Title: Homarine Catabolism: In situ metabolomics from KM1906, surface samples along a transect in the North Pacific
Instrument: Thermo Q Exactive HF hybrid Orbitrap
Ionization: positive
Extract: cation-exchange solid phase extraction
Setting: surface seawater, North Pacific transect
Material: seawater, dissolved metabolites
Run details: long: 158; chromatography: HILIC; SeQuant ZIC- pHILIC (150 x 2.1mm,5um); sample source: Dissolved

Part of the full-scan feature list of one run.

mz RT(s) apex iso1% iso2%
473.897 818 2.8e4 - -
582.838 818 2.2e4 - -
179.063 818 1.5e4 - -
482.836 819 2.2e4 - -
179.010 821 1.6e4 - -
93.045 825 2.0e4 - -
620.780 825 1.7e4 - -
440.906 826 2.4e4 - -
230.175 826 1.6e4 - -
179.010 829 1.9e4 - -
242.907 829 1.7e4 - -
284.294 829 1.6e4 - -
150.091 829 1.6e4 - -
318.938 830 4.5e4 - -
195.122 830 1.8e4 - -
596.878 831 1.9e4 - -
276.920 831 1.9e4 - -
308.939 831 1.6e4 - -
313.983 832 3.9e4 - -
241.003 832 1.6e4 - -
220.925 833 5.4e4 - -
524.903 833 1.9e4 - -
194.987 833 1.6e4 - -
171.101 834 2.0e4 - -
357.098 834 1.7e4 - -
369.134 834 1.7e4 - -
500.890 835 2.2e4 - -
93.070 835 1.6e4 - -
286.957 836 1.5e4 - -
390.964 837 3.3e4 - -
364.027 837 2.1e4 - -
323.910 837 2.1e4 - -
547.915 837 1.8e4 - -
287.991 838 8.4e4 - -
469.938 838 5.7e4 41 -
268.946 838 3.8e4 - -
456.883 838 2.9e4 - -
124.041 838 2.1e4 - -
309.973 838 1.6e4 - -
420.332 839 2.6e4 - -
